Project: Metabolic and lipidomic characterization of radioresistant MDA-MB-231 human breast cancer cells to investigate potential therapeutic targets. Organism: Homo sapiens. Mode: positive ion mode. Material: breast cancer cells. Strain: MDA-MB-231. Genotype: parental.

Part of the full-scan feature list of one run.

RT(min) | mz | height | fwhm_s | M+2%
1.04 | 803.3 | 8.2e4 | 2 | -
1.04 | 802.7 | 8.2e4 | 1 | -
1.04 | 800.9 | 6.6e4 | 3 | -
1.04 | 818.8 | 6.3e4 | 1 | -
1.04 | 801.7 | 5.6e4 | 1 | -
1.04 | 818.3 | 3.8e4 | 1 | -
1.04 | 595.2 | 3.6e4 | 2 | -
1.04 | 817.2 | 3.6e4 | 1 | -
1.04 | 803.0 | 1.0e5 | 1 | 28
1.04 | 787.3 | 7.8e4 | 1 | -
1.04 | 800.2 | 3.7e4 | 2 | -
1.05 | 1011.5 | 1.3e5 | 2 | -
1.05 | 819.1 | 6.8e4 | 1 | -
1.05 | 1010.7 | 6.4e4 | 2 | -
1.05 | 800.7 | 6.3e4 | 2 | -
1.05 | 801.2 | 6.0e4 | 1 | -
1.05 | 1010.3 | 5.7e4 | 1 | -
1.05 | 788.6 | 4.8e4 | 1 | -
1.05 | 1009.4 | 4.2e4 | 2 | -
1.05 | 758.5 | 3.9e4 | 2 | -
1.05 | 760.5 | 1.1e5 | 2 | 21
1.05 | 787.1 | 9.7e4 | 2 | -
1.05 | 732.5 | 6.8e4 | 1 | -
1.05 | 1013.2 | 5.7e4 | 2 | -
1.06 | 788.5 | 4.6e4 | 2 | -
1.06 | 594.6 | 4.1e4 | 1 | -
1.07 | 802.7 | 8.9e4 | 1 | 25
1.07 | 786.5 | 7.4e4 | 1 | -
1.07 | 819.0 | 6.1e4 | 1 | -
1.07 | 804.1 | 4.5e4 | 2 | -
1.07 | 610.7 | 4.3e4 | 1 | -
1.07 | 608.8 | 4.1e4 | 1 | -
1.07 | 720.4 | 3.7e4 | 1 | -
1.07 | 801.1 | 6.4e4 | 2 | -
1.07 | 802.3 | 5.7e4 | 2 | -
1.07 | 818.5 | 4.5e4 | 1 | -
1.07 | 758.6 | 4.5e4 | 2 | -
1.07 | 594.9 | 3.6e4 | 0 | -
1.07 | 785.9 | 3.5e4 | 0 | -
1.07 | 1012.1 | 9.9e4 | 1 | 29
1.07 | 760.6 | 9.4e4 | 2 | 28
1.07 | 787.1 | 8.5e4 | 3 | -
1.07 | 1010.6 | 6.5e4 | 2 | -
1.07 | 819.3 | 5.0e4 | 2 | -
1.07 | 1009.4 | 4.1e4 | 1 | -
1.07 | 1011.3 | 1.3e5 | 2 | 30
1.07 | 786.8 | 9.6e4 | 2 | -
1.07 | 732.5 | 6.1e4 | 2 | -
1.07 | 761.3 | 4.5e4 | 2 | -
1.07 | 507.6 | 4.2e4 | 3 | -
1.07 | 804.4 | 4.0e4 | 2 | -
1.07 | 820.0 | 3.9e4 | 3 | -
1.08 | 1012.1 | 5.7e4 | 1 | -
1.08 | 1013.4 | 4.2e4 | 2 | -
1.09 | 506.7 | 8.9e4 | 1 | -
1.10 | 732.7 | 3.7e4 | 1 | -
1.10 | 1010.6 | 4.3e4 | 0 | -
1.11 | 1011.8 | 3.9e4 | 1 | -
1.12 | 1011.0 | 5.4e4 | 1 | -
1.14 | 802.9 | 8.1e4 | 1 | -
1.14 | 787.6 | 5.6e4 | 1 | -
1.14 | 801.3 | 4.6e4 | 1 | -
1.14 | 507.6 | 3.9e4 | 1 | -
1.14 | 819.6 | 3.9e4 | 1 | -
1.14 | 1011.3 | 1.0e5 | 1 | -
1.14 | 760.6 | 6.9e4 | 2 | -
1.14 | 787.3 | 6.7e4 | 1 | -
1.14 | 800.9 | 6.3e4 | 1 | -
1.14 | 1012.9 | 4.3e4 | 1 | -
1.14 | 819.3 | 3.8e4 | 1 | -
1.17 | 760.5 | 1.1e5 | 4 | -
1.17 | 802.6 | 9.3e4 | 2 | -
1.17 | 594.5 | 3.8e4 | 4 | -
1.18 | 1012.0 | 9.8e4 | 4 | -
1.18 | 761.5 | 5.9e4 | 4 | -
1.18 | 818.4 | 5.7e4 | 2 | -
1.18 | 800.1 | 4.3e4 | 1 | -
1.18 | 758.5 | 4.2e4 | 2 | -
1.18 | 784.5 | 4.2e4 | 2 | -
1.18 | 1011.6 | 1.1e5 | 1 | -
1.18 | 818.8 | 6.8e4 | 4 | -
1.18 | 732.5 | 6.6e4 | 4 | -
1.18 | 786.1 | 6.5e4 | 2 | -
1.18 | 1010.5 | 6.2e4 | 3 | -
1.18 | 800.4 | 6.0e4 | 4 | -
1.18 | 818.0 | 4.4e4 | 4 | -
1.18 | 563.3 | 3.6e4 | 1 | -
1.18 | 746.5 | 3.6e4 | 3 | -
1.18 | 1011.1 | 1.7e5 | 4 | -
1.18 | 787.0 | 1.0e5 | 4 | -
1.18 | 818.6 | 5.6e4 | 2 | -
1.18 | 758.6 | 4.5e4 | 3 | -
1.18 | 803.2 | 9.9e4 | 2 | -
1.18 | 594.8 | 4.5e4 | 4 | -
1.18 | 819.1 | 6.1e4 | 4 | -
1.18 | 1009.1 | 4.0e4 | 3 | -
1.19 | 563.0 | 3.8e4 | 4 | -
1.19 | 802.8 | 1.1e5 | 2 | -
1.19 | 800.9 | 8.4e4 | 3 | -
1.19 | 1013.4 | 6.7e4 | 4 | -
1.19 | 1011.4 | 1.4e5 | 4 | -
1.19 | 1010.8 | 9.3e4 | 1 | -
1.19 | 804.5 | 4.3e4 | 2 | -
1.19 | 761.2 | 5.1e4 | 2 | -
1.20 | 786.7 | 1.1e5 | 4 | -
1.20 | 784.8 | 3.5e4 | 4 | -
1.20 | 788.0 | 7.0e4 | 4 | -
1.20 | 802.2 | 6.2e4 | 4 | -
1.20 | 804.2 | 6.5e4 | 4 | -
1.20 | 820.1 | 4.5e4 | 3 | -
1.20 | 782.6 | 4.2e4 | 4 | -
1.20 | 787.7 | 7.9e4 | 4 | -
1.20 | 506.6 | 1.3e5 | 4 | -
1.20 | 800.7 | 6.7e4 | 3 | -
1.20 | 801.5 | 5.5e4 | 4 | -
1.21 | 801.2 | 7.9e4 | 3 | -
1.21 | 760.1 | 4.9e4 | 1 | -
1.21 | 1010.2 | 4.7e4 | 4 | -
1.21 | 818.1 | 4.3e4 | 2 | -
1.21 | 788.4 | 6.3e4 | 4 | -
1.21 | 788.8 | 4.5e4 | 4 | -
1.21 | 610.8 | 4.0e4 | 4 | -
1.21 | 820.1 | 4.6e4 | 1 | -
1.21 | 734.6 | 3.9e4 | 1 | -
1.21 | 1009.3 | 3.9e4 | 3 | -
1.21 | 786.5 | 1.0e5 | 4 | -
1.21 | 1012.6 | 1.0e5 | 1 | -
1.21 | 802.8 | 9.0e4 | 1 | -
1.21 | 819.6 | 4.4e4 | 2 | -
1.21 | 801.8 | 7.0e4 | 4 | -
1.21 | 819.4 | 6.1e4 | 3 | -
1.21 | 563.1 | 3.9e4 | 2 | -
1.22 | 818.4 | 5.0e4 | 1 | -
1.22 | 1013.0 | 4.6e4 | 2 | -
1.22 | 595.1 | 4.0e4 | 3 | -
1.22 | 611.1 | 3.8e4 | 4 | -
1.22 | 803.6 | 7.0e4 | 3 | -
1.22 | 801.9 | 5.5e4 | 1 | -
1.22 | 1010.6 | 5.5e4 | 1 | -
1.22 | 1009.4 | 4.0e4 | 1 | -
1.22 | 734.5 | 3.9e4 | 4 | -
1.22 | 816.9 | 3.8e4 | 4 | -
1.22 | 787.3 | 1.0e5 | 3 | -
1.22 | 803.3 | 9.2e4 | 4 | -
1.22 | 761.7 | 7.0e4 | 1 | -
1.22 | 758.7 | 4.1e4 | 1 | -
1.23 | 733.5 | 4.9e4 | 3 | -
1.26 | 615.1 | 4.2e4 | 2 | -
1.26 | 1013.2 | 7.3e4 | 2 | -
1.26 | 1013.9 | 5.2e4 | 2 | -
1.26 | 806.0 | 3.8e4 | 2 | -
1.27 | 800.8 | 5.2e4 | 2 | -
1.27 | 805.2 | 3.6e4 | 2 | -
1.28 | 1014.1 | 3.7e4 | 2 | -
1.28 | 802.6 | 6.1e4 | 2 | -
1.28 | 610.8 | 4.6e4 | 1 | -
1.28 | 758.6 | 3.8e4 | 1 | -
1.28 | 608.9 | 3.7e4 | 1 | -
1.28 | 819.3 | 3.6e4 | 2 | -
1.29 | 1011.2 | 8.4e4 | 2 | -
1.29 | 786.3 | 6.1e4 | 0 | -
1.29 | 761.7 | 3.9e4 | 2 | -
1.29 | 733.6 | 3.5e4 | 1 | -
1.30 | 1012.8 | 4.7e4 | 1 | -
1.30 | 1011.4 | 1.1e5 | 1 | -
1.30 | 760.7 | 8.8e4 | 1 | 25
1.30 | 1010.8 | 7.5e4 | 1 | -
1.30 | 786.5 | 6.5e4 | 3 | -
1.30 | 818.8 | 4.8e4 | 1 | -
1.30 | 760.5 | 9.1e4 | 3 | 24
1.30 | 1012.2 | 7.9e4 | 1 | 26
1.30 | 803.0 | 7.1e4 | 5 | -
1.30 | 802.8 | 7.0e4 | 1 | -
1.30 | 732.5 | 5.5e4 | 1 | -
1.30 | 507.6 | 5.3e4 | 1 | -
1.30 | 819.1 | 4.5e4 | 4 | -
1.30 | 802.0 | 3.9e4 | 2 | -
1.33 | 1011.1 | 9.7e4 | 3 | -
1.33 | 787.5 | 6.7e4 | 2 | -
1.33 | 801.4 | 4.4e4 | 2 | -
1.33 | 818.4 | 4.1e4 | 1 | -
1.33 | 787.1 | 8.8e4 | 4 | -
1.33 | 801.2 | 5.0e4 | 2 | -
1.33 | 800.5 | 4.8e4 | 2 | -
1.33 | 804.3 | 4.7e4 | 2 | -
1.33 | 800.2 | 3.8e4 | 1 | -
1.34 | 800.8 | 5.7e4 | 2 | -
1.34 | 506.6 | 1.1e5 | 4 | -
1.34 | 803.1 | 7.9e4 | 2 | -
1.34 | 786.7 | 7.9e4 | 2 | -
1.34 | 732.5 | 5.8e4 | 3 | -
1.34 | 761.5 | 5.1e4 | 3 | -
1.34 | 819.4 | 4.7e4 | 1 | -
1.34 | 1013.3 | 3.9e4 | 4 | -
1.34 | 788.5 | 5.1e4 | 5 | -
1.34 | 803.7 | 4.8e4 | 3 | -
1.34 | 818.8 | 4.7e4 | 1 | -
1.34 | 788.8 | 4.7e4 | 2 | 27
1.35 | 802.6 | 5.3e4 | 1 | -
1.37 | 506.6 | 1.1e5 | 2 | -
1.37 | 786.7 | 1.0e5 | 2 | -
1.37 | 1011.5 | 7.3e4 | 2 | -
1.37 | 615.1 | 5.1e4 | 2 | -
1.37 | 802.3 | 5.0e4 | 2 | -
1.37 | 611.0 | 4.9e4 | 3 | -
1.37 | 631.0 | 4.7e4 | 2 | -
1.37 | 598.7 | 4.6e4 | 2 | -
1.37 | 616.6 | 4.5e4 | 2 | -
1.37 | 818.4 | 4.4e4 | 2 | -
1.37 | 563.0 | 4.4e4 | 2 | -
1.37 | 614.7 | 4.1e4 | 2 | -
1.37 | 600.9 | 3.9e4 | 2 | -
1.37 | 578.4 | 3.9e4 | 2 | -
1.37 | 782.5 | 3.9e4 | 2 | -
1.37 | 616.9 | 3.8e4 | 2 | -
1.37 | 822.9 | 3.7e4 | 3 | -
1.37 | 600.5 | 3.6e4 | 2 | -
1.37 | 760.5 | 8.9e4 | 3 | -
1.37 | 803.3 | 7.8e4 | 2 | -
1.37 | 803.0 | 7.6e4 | 2 | -
1.37 | 819.0 | 5.9e4 | 2 | -
1.37 | 802.0 | 5.7e4 | 2 | -
1.37 | 1011.9 | 5.4e4 | 2 | -
1.37 | 801.4 | 5.2e4 | 2 | -
1.37 | 788.7 | 4.9e4 | 2 | -
1.37 | 800.4 | 4.9e4 | 2 | -
1.37 | 595.1 | 4.8e4 | 2 | -
1.37 | 800.6 | 4.8e4 | 2 | -
1.37 | 579.0 | 4.2e4 | 2 | -
1.37 | 592.9 | 4.0e4 | 2 | -
1.37 | 608.7 | 3.8e4 | 2 | -
1.37 | 761.2 | 3.7e4 | 2 | -
1.37 | 611.3 | 3.7e4 | 3 | -
1.37 | 594.5 | 3.7e4 | 2 | -
1.37 | 822.6 | 3.6e4 | 2 | -
1.37 | 822.2 | 3.6e4 | 2 | -
1.43 | 610.9 | 5.2e4 | 1 | -
1.43 | 594.8 | 4.4e4 | 2 | -
1.43 | 592.9 | 4.1e4 | 1 | -
1.43 | 609.3 | 3.9e4 | 1 | -
1.43 | 506.8 | 8.2e4 | 1 | -
1.44 | 1011.2 | 8.7e4 | 1 | 25
1.44 | 760.4 | 4.3e4 | 1 | -
1.44 | 786.3 | 5.7e4 | 2 | -
1.44 | 578.6 | 3.7e4 | 1 | -
1.44 | 803.7 | 5.4e4 | 2 | -
1.44 | 761.3 | 4.0e4 | 3 | -
1.44 | 746.4 | 3.6e4 | 1 | -
1.45 | 1010.8 | 5.8e4 | 1 | -
1.45 | 594.5 | 4.0e4 | 1 | -
1.45 | 760.5 | 1.0e5 | 3 | -
1.45 | 786.6 | 9.6e4 | 1 | -
1.45 | 801.2 | 6.1e4 | 2 | -
1.45 | 819.1 | 5.7e4 | 1 | -
1.45 | 800.7 | 5.5e4 | 3 | -
1.45 | 802.2 | 5.4e4 | 1 | -
1.45 | 1009.4 | 3.5e4 | 1 | -
1.45 | 818.6 | 4.6e4 | 1 | -
1.45 | 782.6 | 3.8e4 | 1 | -
1.47 | 803.1 | 9.0e4 | 2 | -
1.47 | 802.8 | 8.1e4 | 1 | -
1.47 | 800.8 | 7.5e4 | 2 | -
1.47 | 818.8 | 6.2e4 | 1 | -
1.47 | 761.5 | 5.3e4 | 1 | -
1.48 | 787.0 | 1.0e5 | 1 | -
1.48 | 787.3 | 9.8e4 | 4 | -
1.48 | 1010.9 | 9.5e4 | 1 | -
1.48 | 761.7 | 4.3e4 | 1 | -
1.48 | 784.8 | 4.0e4 | 2 | -
1.48 | 1010.5 | 4.0e4 | 2 | -
1.48 | 800.4 | 3.8e4 | 1 | -
1.48 | 1011.3 | 1.2e5 | 3 | -
1.48 | 801.6 | 4.3e4 | 1 | -
1.50 | 820.0 | 4.0e4 | 1 | -
1.50 | 803.6 | 6.6e4 | 1 | -
1.50 | 804.2 | 5.4e4 | 3 | -
1.50 | 761.6 | 5.4e4 | 1 | 28
1.50 | 818.4 | 4.0e4 | 1 | -
1.50 | 786.6 | 9.4e4 | 2 | -
1.50 | 788.8 | 4.0e4 | 3 | -
1.50 | 786.1 | 5.7e4 | 3 | -
1.50 | 563.2 | 3.8e4 | 2 | -
1.52 | 507.6 | 5.3e4 | 4 | -
1.52 | 609.0 | 3.6e4 | 1 | -
1.52 | 1011.6 | 1.1e5 | 4 | -
1.52 | 1012.2 | 8.6e4 | 1 | -
1.52 | 801.3 | 5.7e4 | 1 | -
1.52 | 761.9 | 4.6e4 | 1 | -
1.52 | 1011.2 | 1.4e5 | 1 | -
1.52 | 802.7 | 8.4e4 | 1 | -
1.52 | 800.9 | 7.7e4 | 1 | -
1.52 | 787.4 | 7.7e4 | 1 | -
1.52 | 819.3 | 6.1e4 | 1 | -
1.52 | 732.5 | 5.6e4 | 1 | -
1.52 | 784.5 | 4.7e4 | 1 | -
1.52 | 1013.1 | 4.6e4 | 1 | -
1.52 | 782.7 | 4.4e4 | 1 | -
1.52 | 788.8 | 3.9e4 | 1 | -
1.52 | 594.7 | 3.7e4 | 1 | -
1.53 | 610.5 | 4.0e4 | 2 | -
1.54 | 801.0 | 6.6e4 | 1 | -
1.54 | 732.6 | 5.8e4 | 2 | -
1.54 | 801.8 | 5.4e4 | 1 | -
1.55 | 787.9 | 6.1e4 | 1 | -
1.55 | 819.0 | 5.6e4 | 1 | -
1.55 | 788.5 | 5.4e4 | 1 | -
1.55 | 801.5 | 5.2e4 | 1 | -
1.55 | 507.6 | 5.2e4 | 1 | -
1.55 | 804.2 | 5.0e4 | 1 | -
1.55 | 818.6 | 5.0e4 | 2 | -
1.55 | 819.5 | 4.6e4 | 0 | -
1.55 | 1010.5 | 4.2e4 | 1 | -
1.55 | 1013.6 | 3.7e4 | 1 | -
1.55 | 804.5 | 3.7e4 | 2 | -
1.56 | 758.5 | 4.2e4 | 1 | -
1.57 | 506.7 | 1.1e5 | 1 | -
1.57 | 1013.3 | 4.8e4 | 1 | -
1.57 | 1010.6 | 3.9e4 | 1 | -
1.57 | 1012.0 | 7.4e4 | 1 | -
1.57 | 802.3 | 7.1e4 | 1 | -
1.57 | 1010.3 | 4.8e4 | 1 | -
1.57 | 788.8 | 4.1e4 | 2 | -
1.58 | 786.4 | 7.3e4 | 0 | -
1.58 | 787.0 | 1.1e5 | 1 | -
1.58 | 732.5 | 6.4e4 | 1 | -
1.58 | 800.3 | 5.6e4 | 0 | -
1.58 | 818.9 | 5.4e4 | 1 | -
1.58 | 820.3 | 4.9e4 | 0 | -
1.58 | 801.7 | 4.5e4 | 1 | -
1.58 | 1013.3 | 4.2e4 | 1 | -
1.58 | 1010.2 | 3.7e4 | 1 | -
1.60 | 761.1 | 3.8e4 | 2 | -
1.62 | 786.1 | 5.0e4 | 2 | -
1.62 | 1010.8 | 8.2e4 | 1 | -
1.62 | 800.1 | 4.2e4 | 3 | -
1.63 | 819.6 | 4.5e4 | 1 | -
1.63 | 578.9 | 3.7e4 | 3 | -
1.63 | 803.0 | 1.1e5 | 2 | 28
1.63 | 1010.3 | 4.1e4 | 3 | -
1.63 | 759.0 | 3.6e4 | 2 | -
1.63 | 732.5 | 5.8e4 | 3 | -
1.63 | 746.5 | 3.6e4 | 3 | -
1.63 | 782.5 | 3.6e4 | 2 | -
1.63 | 758.2 | 3.8e4 | 2 | -
1.64 | 802.2 | 5.8e4 | 2 | -
1.64 | 819.3 | 6.4e4 | 2 | -
1.64 | 732.6 | 6.4e4 | 3 | -
1.64 | 803.6 | 6.3e4 | 2 | -
1.64 | 803.9 | 5.8e4 | 3 | -
1.64 | 610.8 | 4.3e4 | 3 | -
1.65 | 802.5 | 7.4e4 | 1 | -
1.65 | 761.2 | 5.0e4 | 3 | -
1.65 | 758.5 | 4.5e4 | 3 | -
1.65 | 760.5 | 1.1e5 | 3 | -
1.65 | 788.6 | 4.6e4 | 1 | -
1.65 | 800.8 | 7.4e4 | 3 | -
1.65 | 507.6 | 5.5e4 | 4 | -
1.65 | 786.0 | 4.9e4 | 1 | -
1.65 | 1013.2 | 4.9e4 | 3 | -
1.65 | 1010.4 | 4.4e4 | 2 | -
1.65 | 733.5 | 4.0e4 | 3 | -
1.66 | 787.0 | 1.0e5 | 2 | -
1.66 | 1011.6 | 1.0e5 | 1 | -
1.66 | 1012.2 | 9.8e4 | 3 | -
1.66 | 801.2 | 7.0e4 | 3 | -
1.66 | 819.0 | 6.9e4 | 3 | -
1.66 | 1009.4 | 3.7e4 | 3 | -
1.69 | 818.5 | 5.3e4 | 4 | -
1.69 | 784.6 | 4.1e4 | 3 | -
1.69 | 800.2 | 3.8e4 | 5 | -
1.69 | 734.5 | 3.8e4 | 4 | -
1.69 | 1011.3 | 1.6e5 | 3 | -
1.69 | 803.1 | 1.1e5 | 4 | -
1.69 | 1012.0 | 1.0e5 | 3 | -
1.70 | 786.6 | 1.3e5 | 3 | -
1.70 | 506.6 | 1.2e5 | 8 | -
1.70 | 788.1 | 6.5e4 | 2 | -
1.70 | 1009.5 | 3.7e4 | 2 | -
1.70 | 1010.9 | 1.0e5 | 3 | -
1.70 | 801.5 | 5.6e4 | 1 | -
1.70 | 611.1 | 4.1e4 | 4 | -
1.70 | 578.9 | 3.8e4 | 3 | -
1.70 | 818.9 | 7.0e4 | 4 | -
1.70 | 761.5 | 5.7e4 | 5 | -
1.70 | 758.6 | 4.6e4 | 4 | -
1.70 | 610.8 | 4.6e4 | 3 | -
1.70 | 786.8 | 1.0e5 | 6 | -
1.70 | 786.1 | 6.5e4 | 2 | -
1.70 | 1010.4 | 5.3e4 | 2 | -
1.71 | 802.7 | 8.9e4 | 3 | -
1.71 | 563.2 | 3.6e4 | 6 | -
1.71 | 787.2 | 9.3e4 | 3 | -
1.71 | 802.0 | 5.6e4 | 4 | -
1.71 | 819.7 | 4.4e4 | 4 | -
1.71 | 1009.2 | 4.1e4 | 2 | -
1.71 | 594.8 | 3.8e4 | 3 | -
1.71 | 1012.2 | 9.8e4 | 3 | 26
1.71 | 761.7 | 5.6e4 | 3 | -
1.71 | 507.5 | 5.1e4 | 3 | -
1.72 | 720.4 | 3.7e4 | 4 | -
